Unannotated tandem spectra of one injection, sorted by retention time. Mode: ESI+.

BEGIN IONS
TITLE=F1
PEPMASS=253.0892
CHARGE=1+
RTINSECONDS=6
211.031 14
195.036 455
193.003 12
168.984 142
150.974 10
150.956 37
132.963 82
126.937 38
116.968 467
108.927 218
98.985 15
59.061 999
END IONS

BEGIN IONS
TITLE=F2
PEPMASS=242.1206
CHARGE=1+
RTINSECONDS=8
242.120 999
224.073 16
139.821 17
116.986 70
106.065 289
98.976 106
92.024 18
92.020 26
81.090 14
60.929 13
END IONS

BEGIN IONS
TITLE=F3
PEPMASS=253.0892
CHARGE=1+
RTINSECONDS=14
196.039 11
195.036 396
193.003 17
168.984 183
152.989 10
150.956 34
134.979 13
132.963 79
126.937 44
116.968 431
108.927 268
59.061 999
END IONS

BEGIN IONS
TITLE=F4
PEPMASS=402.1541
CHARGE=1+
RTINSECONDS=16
402.154 157
375.152 60
374.147 999
267.073 50
257.090 38
241.095 151
229.094 31
216.063 44
212.068 46
173.021 46
133.087 48
118.065 44
108.081 33
105.070 38
92.021 49
89.060 34
83.061 119
70.053 68
END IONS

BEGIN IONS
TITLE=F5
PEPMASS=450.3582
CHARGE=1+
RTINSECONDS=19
356.393 77
354.942 59
276.777 66
167.035 71
149.023 340
92.023 128
60.082 999
59.061 495
END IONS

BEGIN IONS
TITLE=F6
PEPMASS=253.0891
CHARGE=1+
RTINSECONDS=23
211.032 11
196.043 11
195.036 444
193.003 40
168.984 182
150.956 19
134.978 19
132.963 87
126.938 11
117.971 16
116.968 440
108.927 245
98.985 13
92.020 19
59.061 999
END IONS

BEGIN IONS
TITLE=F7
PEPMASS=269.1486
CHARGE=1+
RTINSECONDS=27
269.149 413
252.939 66
242.137 813
215.127 999
209.021 120
188.115 98
160.085 92
150.066 62
96.021 61
76.076 112
63.913 55
60.979 49
56.050 161
END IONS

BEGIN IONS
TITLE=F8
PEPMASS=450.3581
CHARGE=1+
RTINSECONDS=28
445.210 52
407.191 66
394.973 60
206.203 59
201.828 54
167.034 46
156.029 56
149.023 272
92.020 46
70.012 43
61.006 48
60.082 999
59.061 491
57.955 39
57.937 44
END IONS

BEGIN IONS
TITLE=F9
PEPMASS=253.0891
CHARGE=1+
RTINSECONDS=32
229.978 10
211.032 15
195.036 464
193.002 16
168.984 158
150.956 22
134.979 14
132.963 85
126.937 20
116.968 451
108.927 281
92.023 20
59.061 999
END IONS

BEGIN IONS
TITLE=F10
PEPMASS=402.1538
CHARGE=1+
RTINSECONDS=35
402.152 140
375.153 56
374.148 999
257.090 49
241.096 156
229.095 45
216.064 32
212.069 55
198.875 33
198.053 39
188.066 34
173.021 114
118.065 41
108.081 47
105.071 36
92.021 46
83.061 99
70.053 161
END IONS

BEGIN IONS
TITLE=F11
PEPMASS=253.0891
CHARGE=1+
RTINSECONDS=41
195.036 381
193.003 18
168.984 177
150.956 22
134.979 11
132.963 76
126.937 22
116.968 448
108.927 246
90.916 18
59.061 999
END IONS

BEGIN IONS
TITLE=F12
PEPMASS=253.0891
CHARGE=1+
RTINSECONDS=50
211.031 18
196.040 12
195.036 419
193.003 17
168.984 201
150.973 11
150.956 21
134.125 11
132.963 103
126.937 43
116.968 411
108.927 250
98.985 13
89.060 11
60.064 10
59.061 999
END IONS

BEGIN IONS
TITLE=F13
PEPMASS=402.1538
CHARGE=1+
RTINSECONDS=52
402.154 143
375.148 42
374.147 999
316.102 38
267.073 40
257.090 132
241.095 144
216.063 48
212.068 52
200.068 35
188.068 49
173.021 60
152.862 34
105.070 33
93.976 37
89.060 40
83.061 76
70.053 238
END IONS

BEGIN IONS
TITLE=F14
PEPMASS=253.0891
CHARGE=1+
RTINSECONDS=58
211.031 18
195.036 448
193.003 18
168.984 163
150.973 13
150.956 14
132.963 64
126.937 35
116.968 414
108.927 250
98.985 33
92.023 29
59.061 999
END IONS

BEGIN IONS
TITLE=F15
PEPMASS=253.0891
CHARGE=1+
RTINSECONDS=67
195.036 390
193.003 18
168.984 177
150.973 12
134.979 15
132.963 48
126.937 15
116.968 443
108.927 249
98.985 11
59.061 999
END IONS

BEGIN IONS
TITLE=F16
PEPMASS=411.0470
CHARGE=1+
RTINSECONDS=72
217.018 999
214.994 43
175.955 47
94.912 43
92.020 186
80.949 54
59.061 249
END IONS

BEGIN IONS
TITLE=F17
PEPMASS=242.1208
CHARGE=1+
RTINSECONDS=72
242.120 999
214.090 26
201.044 23
196.079 29
146.903 16
116.986 34
106.066 336
98.976 150
80.051 14
58.066 25
END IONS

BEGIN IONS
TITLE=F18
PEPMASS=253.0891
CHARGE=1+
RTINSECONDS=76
211.032 41
195.036 453
193.004 24
168.984 178
150.973 18
148.833 12
132.963 83
126.937 23
116.968 492
108.927 258
98.985 19
90.917 12
59.061 999
END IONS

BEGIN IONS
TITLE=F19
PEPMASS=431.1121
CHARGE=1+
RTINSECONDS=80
355.851 51
237.083 657
195.036 825
134.979 48
116.968 999
92.020 199
90.977 59
53.006 47
END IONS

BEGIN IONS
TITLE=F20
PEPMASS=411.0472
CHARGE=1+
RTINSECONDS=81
307.359 38
305.138 36
217.018 999
171.787 36
92.020 124
80.949 41
71.086 40
59.061 220
END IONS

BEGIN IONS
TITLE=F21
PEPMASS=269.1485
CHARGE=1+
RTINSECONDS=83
269.149 577
242.137 875
232.169 63
215.127 999
188.116 95
160.085 132
117.009 53
111.020 61
92.019 148
80.948 85
76.076 408
63.055 64
56.050 515
END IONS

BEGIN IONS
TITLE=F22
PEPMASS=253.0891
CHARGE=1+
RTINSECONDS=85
211.031 20
195.036 434
193.003 28
168.984 187
150.956 26
132.963 93
126.937 50
116.968 451
108.927 279
98.985 23
74.013 11
59.061 999
END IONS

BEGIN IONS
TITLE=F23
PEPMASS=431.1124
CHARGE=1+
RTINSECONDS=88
421.195 41
318.855 46
237.083 889
195.036 872
154.838 38
134.978 75
116.968 999
93.900 32
92.022 49
85.065 72
54.070 30
52.966 28
50.932 26
END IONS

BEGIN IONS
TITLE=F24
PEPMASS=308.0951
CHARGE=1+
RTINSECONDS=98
196.040 25
195.036 999
152.989 22
134.979 26
116.968 705
114.066 206
85.029 12
80.948 11
58.066 13
END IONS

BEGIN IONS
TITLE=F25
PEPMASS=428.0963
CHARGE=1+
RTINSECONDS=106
411.296 27
316.040 27
315.037 999
300.278 50
283.010 91
219.040 47
161.117 19
147.101 11
140.068 29
133.086 38
118.987 57
103.076 41
103.040 35
101.060 29
89.060 102
87.045 21
59.050 130
58.066 41
END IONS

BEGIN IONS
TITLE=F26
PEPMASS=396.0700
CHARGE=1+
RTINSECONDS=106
300.274 17
283.011 999
282.978 25
158.063 12
136.112 105
136.048 483
132.078 12
118.007 14
113.919 11
89.060 19
60.056 11
59.050 13
58.066 48
END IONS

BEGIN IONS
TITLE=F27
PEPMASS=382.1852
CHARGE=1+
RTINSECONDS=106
300.779 148
300.278 387
270.129 66
269.126 999
251.125 17
210.052 595
182.081 18
182.057 331
140.143 179
136.112 21
115.075 20
114.066 23
92.023 45
92.019 19
89.060 32
87.044 33
59.050 28
58.066 446
END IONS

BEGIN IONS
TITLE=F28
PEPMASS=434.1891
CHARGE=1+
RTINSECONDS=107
416.257 11
374.244 12
337.882 11
322.135 46
321.131 999
300.781 12
300.277 41
213.037 15
140.143 16
136.048 475
133.086 36
114.066 17
103.076 13
102.092 13
100.113 17
89.060 107
59.050 47
58.066 41
END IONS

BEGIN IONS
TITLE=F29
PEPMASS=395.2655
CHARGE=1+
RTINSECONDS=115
395.268 111
378.238 19
351.211 86
350.207 999
334.212 14
319.185 43
318.181 507
275.175 24
244.108 19
235.107 35
234.124 45
140.143 14
60.081 16
59.061 39
58.066 21
57.071 73
END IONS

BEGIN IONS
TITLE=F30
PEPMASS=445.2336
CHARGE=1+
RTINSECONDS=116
387.181 35
267.124 10
178.086 13
121.065 41
120.081 16
105.070 155
69.034 11
60.082 192
59.061 999
END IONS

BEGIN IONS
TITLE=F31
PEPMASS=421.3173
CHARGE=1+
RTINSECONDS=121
421.317 208
394.270 14
377.262 108
376.259 999
358.248 11
302.186 91
293.185 49
292.202 44
275.175 16
218.128 11
209.128 38
57.071 31
END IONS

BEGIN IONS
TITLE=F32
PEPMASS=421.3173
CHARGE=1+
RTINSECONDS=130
421.317 197
394.270 20
377.262 116
376.259 999
358.250 11
303.191 10
302.186 98
293.186 50
292.202 50
275.175 18
209.129 42
92.024 13
57.071 33
END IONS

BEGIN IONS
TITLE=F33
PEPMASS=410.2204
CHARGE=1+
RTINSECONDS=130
410.221 999
392.210 14
336.147 87
327.145 30
326.163 95
273.161 14
253.073 7
252.090 21
243.089 52
242.106 33
217.018 238
160.016 8
159.138 8
159.032 15
103.076 6
59.050 19
57.071 167
END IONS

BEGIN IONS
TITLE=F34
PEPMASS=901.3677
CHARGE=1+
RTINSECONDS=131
488.165 91
487.162 999
438.197 24
437.194 163
181.026 11
177.112 14
145.122 20
133.086 47
103.076 17
101.097 14
101.060 11
89.060 133
87.081 10
87.045 25
73.029 15
END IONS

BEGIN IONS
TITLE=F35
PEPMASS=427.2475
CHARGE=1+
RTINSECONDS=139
411.224 87
410.221 999
374.277 70
373.274 125
356.268 129
355.263 353
336.146 82
331.129 30
326.162 40
147.117 23
145.101 26
100.112 23
99.045 29
92.023 38
90.055 25
59.061 96
59.050 88
57.071 94
END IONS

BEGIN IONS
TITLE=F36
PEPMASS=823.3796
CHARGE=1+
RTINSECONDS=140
438.198 88
437.193 999
409.175 329
303.121 44
203.165 29
159.138 24
147.101 29
145.123 30
133.086 45
103.075 43
101.096 34
101.060 15
92.024 43
90.064 15
89.060 251
87.045 35
73.029 24
59.050 116
END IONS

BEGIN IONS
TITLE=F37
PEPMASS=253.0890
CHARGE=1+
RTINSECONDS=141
235.170 20
197.081 68
196.059 21
195.036 495
193.003 49
179.109 17
168.984 193
150.956 47
132.963 101
126.937 21
121.101 16
119.086 17
116.968 487
108.927 265
107.086 15
95.086 20
92.024 79
59.061 999
END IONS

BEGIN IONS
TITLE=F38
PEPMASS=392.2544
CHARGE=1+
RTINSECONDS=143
392.254 547
376.259 135
375.245 27
374.243 320
309.201 35
308.197 491
290.186 21
224.139 104
217.018 15
207.113 176
167.034 107
150.027 133
149.023 999
140.026 31
102.092 20
85.029 35
71.086 140
57.071 454
END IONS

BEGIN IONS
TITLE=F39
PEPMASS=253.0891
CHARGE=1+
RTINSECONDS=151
235.169 16
210.121 67
197.118 45
195.036 426
168.984 162
150.956 24
134.068 20
132.963 61
126.937 22
116.968 512
109.102 52
108.927 248
98.984 14
95.086 37
92.022 22
81.070 15
59.061 999
57.071 14
END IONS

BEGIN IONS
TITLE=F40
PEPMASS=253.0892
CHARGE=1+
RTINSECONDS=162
211.031 13
195.036 428
193.003 11
168.984 137
150.974 14
134.979 11
132.963 62
126.937 33
116.968 488
109.102 11
108.927 172
95.086 30
92.023 49
81.071 12
69.071 13
59.061 999
END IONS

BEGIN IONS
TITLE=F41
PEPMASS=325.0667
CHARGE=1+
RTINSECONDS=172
325.066 248
282.279 47
223.133 74
215.048 206
214.044 999
213.051 43
212.047 124
187.053 168
186.049 876
186.021 54
185.055 60
185.018 280
184.052 121
157.023 331
155.026 94
154.023 326
152.026 51
127.012 69
END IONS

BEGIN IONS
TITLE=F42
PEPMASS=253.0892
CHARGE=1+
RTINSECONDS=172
211.031 14
202.991 10
195.036 434
193.004 11
168.984 113
150.955 19
132.963 85
126.938 39
116.968 429
109.102 12
108.927 219
98.985 38
95.086 22
92.022 30
83.086 15
69.070 16
59.061 999
END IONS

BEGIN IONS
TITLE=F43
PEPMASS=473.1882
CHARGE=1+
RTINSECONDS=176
344.908 12
196.040 18
195.036 999
195.010 12
152.989 34
134.979 15
120.089 13
119.086 106
116.968 718
107.086 12
93.070 13
92.025 26
92.019 36
89.060 16
85.029 48
81.071 14
60.082 17
59.061 37
END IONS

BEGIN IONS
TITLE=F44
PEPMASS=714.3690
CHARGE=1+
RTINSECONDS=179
521.343 28
520.340 238
502.331 15
185.077 15
184.073 999
133.086 12
130.086 15
125.000 68
104.107 21
103.076 14
89.060 47
87.045 10
86.097 129
73.029 10
60.082 20
59.050 31
END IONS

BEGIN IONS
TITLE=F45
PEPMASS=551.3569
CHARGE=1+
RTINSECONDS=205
551.356 999
423.962 17
358.965 15
332.030 16
301.699 15
237.165 33
195.037 22
182.928 13
145.876 15
133.065 21
120.089 34
119.086 378
112.143 14
87.944 13
86.097 13
69.035 12
END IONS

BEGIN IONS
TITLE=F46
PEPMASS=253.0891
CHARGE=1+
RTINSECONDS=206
195.036 414
193.002 22
168.984 159
158.925 10
152.989 12
150.955 43
132.963 66
126.937 43
119.086 16
116.968 461
108.927 206
98.984 11
95.086 18
93.070 11
59.061 999
END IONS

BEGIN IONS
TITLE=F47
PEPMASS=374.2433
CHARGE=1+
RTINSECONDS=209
374.243 999
338.266 153
227.072 16
119.085 23
93.071 15
92.021 97
82.027 32
END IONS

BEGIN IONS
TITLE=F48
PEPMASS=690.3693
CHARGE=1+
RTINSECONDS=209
497.342 26
496.340 272
478.328 14
185.077 17
184.073 999
125.000 58
104.108 19
89.060 11
86.097 126
60.082 22
59.050 12
END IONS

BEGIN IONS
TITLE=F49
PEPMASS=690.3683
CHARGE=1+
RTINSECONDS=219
497.342 20
496.340 255
478.330 13
185.077 17
184.073 999
125.000 57
104.107 18
86.097 117
60.082 21
END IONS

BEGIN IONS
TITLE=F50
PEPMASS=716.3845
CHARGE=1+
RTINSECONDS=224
523.359 25
522.355 256
521.337 12
185.077 11
184.073 999
133.086 11
125.000 72
104.108 31
92.022 28
89.060 34
86.097 146
73.029 23
60.082 24
59.050 11
END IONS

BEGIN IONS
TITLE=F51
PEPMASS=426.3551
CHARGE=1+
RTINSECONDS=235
426.358 611
367.284 16
144.102 30
97.102 13
95.086 13
86.032 12
85.029 999
83.086 17
81.071 13
71.086 13
69.071 18
60.082 103
57.071 10
END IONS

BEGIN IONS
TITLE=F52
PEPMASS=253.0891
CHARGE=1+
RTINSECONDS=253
211.031 29
195.036 451
193.003 62
168.984 281
152.990 16
150.973 25
150.956 28
132.963 129
126.937 77
116.968 569
109.101 35
108.927 366
103.065 18
95.086 67
92.020 54
69.070 22
67.055 16
59.061 999
END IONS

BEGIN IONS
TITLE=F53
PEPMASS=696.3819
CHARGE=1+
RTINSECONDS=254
696.377 100
637.306 206
581.243 152
525.181 85
469.117 17
393.086 49
337.023 99
239.047 15
147.117 41
83.050 39
61.085 14
60.082 999
59.061 956
57.071 26
END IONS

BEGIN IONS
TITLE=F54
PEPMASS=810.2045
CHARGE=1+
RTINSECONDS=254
810.205 51
617.179 124
616.176 999
615.175 21
558.167 50
557.164 370
499.154 20
498.149 123
174.149 19
156.139 49
98.097 17
89.060 16
61.908 13
59.050 15
END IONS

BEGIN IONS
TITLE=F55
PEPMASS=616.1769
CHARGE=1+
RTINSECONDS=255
616.177 999
558.169 55
557.163 500
499.155 30
498.149 280
353.380 8
314.316 8
195.036 12
104.108 9
89.060 39
87.045 9
73.029 6
71.086 12
61.908 16
61.905 6
59.050 12
57.071 9
END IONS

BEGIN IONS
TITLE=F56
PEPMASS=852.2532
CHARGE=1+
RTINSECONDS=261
852.251 55
617.179 125
616.280 15
616.250 16
616.177 999
616.074 11
615.172 21
573.940 13
558.164 66
557.164 379
543.142 11
498.151 128
379.388 12
207.775 13
129.036 11
92.024 43
73.029 12
61.908 11
END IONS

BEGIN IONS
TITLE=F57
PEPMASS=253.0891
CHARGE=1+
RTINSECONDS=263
211.030 12
195.036 447
193.003 40
168.984 229
150.973 12
150.956 50
134.978 14
132.963 93
126.937 51
116.968 455
109.102 18
108.927 302
98.985 16
95.086 12
92.025 22
92.019 31
81.070 15
59.061 999
END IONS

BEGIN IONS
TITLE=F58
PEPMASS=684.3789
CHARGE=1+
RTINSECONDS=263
684.376 629
640.324 159
639.321 983
490.359 156
489.357 231
433.155 815
387.192 439
377.093 291
369.183 237
331.130 999
321.029 124
275.069 148
195.036 163
181.026 215
175.016 490
147.021 174
117.010 364
83.050 390
END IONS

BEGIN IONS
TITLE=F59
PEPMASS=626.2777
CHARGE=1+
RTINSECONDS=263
575.075 12
433.253 12
432.249 330
396.272 64
218.023 19
217.018 999
195.036 17
144.166 12
89.060 15
73.029 43
END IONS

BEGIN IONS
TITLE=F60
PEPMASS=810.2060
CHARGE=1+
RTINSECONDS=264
810.205 49
617.179 146
616.176 999
615.176 24
558.167 58
557.163 401
499.155 21
498.150 128
92.024 15
61.908 16
END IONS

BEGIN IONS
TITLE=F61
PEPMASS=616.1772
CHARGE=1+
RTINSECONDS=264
616.177 999
576.216 10
558.166 63
557.164 518
556.180 12
543.154 11
519.094 11
518.069 14
499.155 42
498.150 316
474.426 10
474.339 10
467.410 10
195.037 18
104.107 14
73.029 9
71.086 12
61.907 14
END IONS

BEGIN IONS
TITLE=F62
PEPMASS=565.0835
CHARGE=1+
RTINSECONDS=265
547.331 25
372.058 30
371.054 679
353.044 29
329.007 96
310.996 56
268.950 56
196.040 28
195.036 999
192.897 19
184.856 32
177.112 21
159.015 39
134.979 37
133.086 48
118.984 38
116.968 636
89.060 102
END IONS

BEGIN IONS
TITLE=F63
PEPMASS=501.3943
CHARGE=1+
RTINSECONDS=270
483.383 186
465.373 201
145.101 175
121.101 296
119.086 97
109.102 388
107.086 231
95.086 999
93.070 246
92.024 100
92.019 100
91.055 104
81.071 460
71.086 105
69.071 195
67.055 294
59.061 94
57.071 183
END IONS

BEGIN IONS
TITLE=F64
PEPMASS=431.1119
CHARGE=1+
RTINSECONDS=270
394.292 27
338.273 21
237.083 773
195.036 824
175.189 19
173.795 17
134.979 86
119.086 29
116.968 999
105.071 23
95.086 35
93.070 31
92.022 40
81.071 33
77.930 18
71.086 18
60.082 72
59.061 40
END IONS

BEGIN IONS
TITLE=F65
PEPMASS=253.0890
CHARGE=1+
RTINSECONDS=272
225.222 14
212.237 13
211.031 14
195.036 418
193.020 12
193.003 31
168.984 190
150.974 11
150.956 21
134.979 11
132.963 79
126.938 55
116.968 460
108.927 304
98.984 11
95.086 17
67.055 10
59.061 999
END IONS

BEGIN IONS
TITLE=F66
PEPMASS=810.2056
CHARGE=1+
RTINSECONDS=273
810.211 46
617.179 145
616.252 15
616.177 999
615.172 23
558.167 47
557.164 428
499.153 12
498.149 129
184.073 27
92.023 21
61.908 19
END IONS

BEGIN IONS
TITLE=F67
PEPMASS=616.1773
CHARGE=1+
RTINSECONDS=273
616.177 999
578.169 18
558.166 61
557.163 494
499.161 17
498.150 294
272.313 16
195.037 21
193.097 13
116.969 17
104.108 16
92.021 73
73.029 18
67.033 11
61.907 15
55.081 11
END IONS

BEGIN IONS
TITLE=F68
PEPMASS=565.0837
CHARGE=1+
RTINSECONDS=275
547.331 29
372.059 39
371.054 717
353.042 23
329.008 70
310.996 71
268.950 56
196.040 23
195.036 999
192.898 19
184.856 38
159.015 25
134.979 21
133.086 49
118.984 47
116.968 617
104.107 26
89.060 94
END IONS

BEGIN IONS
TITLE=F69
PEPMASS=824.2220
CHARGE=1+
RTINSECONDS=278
824.215 56
631.196 131
630.300 26
630.192 999
572.180 18
571.179 181
557.164 217
499.153 20
498.152 138
491.235 15
337.952 13
268.885 12
212.021 13
184.073 22
100.015 14
92.021 25
70.022 45
70.018 21
END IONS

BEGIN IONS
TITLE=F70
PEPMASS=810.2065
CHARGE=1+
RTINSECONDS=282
810.200 42
617.180 117
616.282 16
616.251 14
616.176 999
616.072 14
589.518 11
558.167 55
557.164 384
499.157 27
498.150 119
184.073 68
92.023 20
86.097 11
61.908 14
END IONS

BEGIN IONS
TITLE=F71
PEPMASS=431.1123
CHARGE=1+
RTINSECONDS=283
297.294 20
237.083 811
218.778 17
195.036 767
194.834 18
152.989 29
134.979 91
116.968 999
92.024 67
92.018 23
90.977 18
85.065 22
74.097 18
60.082 30
END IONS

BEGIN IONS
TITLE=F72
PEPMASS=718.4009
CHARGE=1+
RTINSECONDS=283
525.375 32
524.371 254
506.360 14
185.077 21
184.073 999
125.000 61
104.107 20
86.097 128
60.082 27
END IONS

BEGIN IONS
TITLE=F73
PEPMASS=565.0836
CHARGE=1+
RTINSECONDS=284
547.334 31
505.255 13
372.057 31
371.054 708
353.043 24
329.006 97
310.996 49
268.949 59
196.040 12
195.036 999
184.857 38
161.030 20
159.015 33
134.978 12
133.086 49
118.984 35
116.968 578
89.060 128
END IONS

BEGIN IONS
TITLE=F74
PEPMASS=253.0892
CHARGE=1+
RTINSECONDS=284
195.036 371
193.003 53
168.984 223
150.974 15
150.956 40
132.963 113
126.937 64
123.117 11
116.968 541
108.927 342
105.071 10
98.985 15
95.086 11
92.022 20
90.917 11
81.070 19
59.061 999
57.071 14
END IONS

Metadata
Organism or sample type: Homo sapiens
MS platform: Q-Exactive MS
Study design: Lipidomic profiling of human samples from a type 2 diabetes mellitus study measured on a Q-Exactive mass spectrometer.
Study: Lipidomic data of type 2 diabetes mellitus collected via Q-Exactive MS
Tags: metabolomics
Repository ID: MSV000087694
